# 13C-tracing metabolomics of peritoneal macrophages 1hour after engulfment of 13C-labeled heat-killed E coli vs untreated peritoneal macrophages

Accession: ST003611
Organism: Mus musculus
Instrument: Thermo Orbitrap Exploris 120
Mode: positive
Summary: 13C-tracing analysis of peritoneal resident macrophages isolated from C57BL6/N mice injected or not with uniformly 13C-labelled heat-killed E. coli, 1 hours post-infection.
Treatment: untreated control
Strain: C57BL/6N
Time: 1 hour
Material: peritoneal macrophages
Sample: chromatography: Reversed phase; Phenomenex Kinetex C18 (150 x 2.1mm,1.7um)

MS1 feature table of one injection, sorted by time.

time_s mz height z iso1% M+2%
116 181.122 1.0e5 - - -
116 239.164 9.8e4 - - -
116 197.117 8.4e4 - - -
116 321.240 8.3e4 - - -
116 323.147 7.7e4 - - -
116 80.037 6.5e4 - - -
116 420.764 8.7e5 - - -
116 415.261 7.0e5 1 16 -
116 391.284 3.7e5 1 27 -
116 367.173 2.7e5 - - -
116 171.149 2.3e5 - - -
116 414.253 1.7e5 - - -
116 399.266 1.5e5 - - -
116 420.258 1.2e5 - - -
116 393.242 1.2e5 - - -
116 383.204 1.1e5 - - -
116 401.274 9.7e4 - - -
116 403.743 9.4e4 - - -
116 481.223 9.2e4 - - -
116 393.740 1.1e6 2 51 -
116 226.180 9.9e5 1 15 -
116 244.191 7.9e5 1 17 -
116 250.619 5.8e5 2 19 -
116 90.507 5.2e5 - - -
116 132.531 2.8e5 - - -
116 119.014 2.7e5 - - -
116 151.112 2.4e5 - - -
116 524.299 2.1e5 - - -
116 131.035 1.9e5 - - -
116 163.991 1.8e5 - - -
116 362.217 1.7e5 - - -
116 266.173 1.6e5 - - -
116 450.343 1.5e5 - - -
116 508.304 8.3e4 - - -
116 385.184 8.1e4 - - -
116 144.138 7.6e4 - - -
116 424.766 7.5e4 - - -
116 503.296 6.7e4 - - -
117 434.305 8.2e5 - - -
117 230.106 6.2e5 2 29 -
117 290.269 3.6e5 - - -
117 369.264 3.1e5 - - -
117 401.245 2.9e5 2 51 -
117 301.285 2.3e5 - - -
117 335.219 1.7e5 - - -
117 459.204 1.7e5 - - -
117 449.726 1.0e5 - - -
117 271.274 1.0e5 - - -
117 386.290 9.7e4 - - -
117 141.091 9.7e4 - - -
117 413.756 9.0e4 - - -
117 216.141 8.4e4 - - -
117 318.300 8.3e4 - - -
117 255.159 8.3e4 - - -
117 353.800 7.3e4 - - -
117 397.324 6.9e4 - - -
117 237.149 6.1e4 - - -
117 422.311 9.4e5 1 22 -
117 289.138 8.9e5 2 34 -
117 309.652 4.3e5 2 38 -
117 167.216 3.8e5 - - -
117 443.241 3.0e5 - - -
117 400.748 2.9e5 - - -
117 175.169 2.0e5 - - -
117 379.251 1.8e5 - - -
117 581.309 1.4e5 - - -
117 119.029 1.1e5 - - -
117 231.251 8.6e4 - - -
117 420.277 8.1e4 - - -
117 414.755 8.1e4 - - -
117 101.509 7.8e4 - - -
117 653.239 7.6e4 - - -
117 433.265 7.5e4 - - -
117 319.224 6.7e4 - - -
117 245.211 2.4e5 - - -
117 414.764 1.5e5 - - -
117 211.169 1.4e5 - - -
117 599.319 1.3e5 - - -
117 339.289 1.2e5 - - -
117 132.035 1.1e5 - - -
117 166.213 9.9e4 - - -
117 285.290 8.8e4 - - -
117 268.625 7.9e4 - - -
117 112.021 7.8e4 - - -
117 435.775 7.6e4 - - -
117 143.959 7.0e4 - - -
117 253.180 7.0e4 - - -
117 279.093 6.8e4 - - -
117 397.238 6.7e4 - - -
117 333.425 4.7e5 - - -
117 205.017 3.8e5 - - -
117 388.342 2.0e5 - - -
117 186.222 1.9e5 - - -
117 407.258 1.6e5 - - -
117 504.308 1.5e5 - - -
117 406.758 1.3e5 - - -
117 130.035 1.1e5 - - -
117 400.772 1.1e5 - - -
117 369.225 9.5e4 - - -
117 332.421 8.9e4 - - -
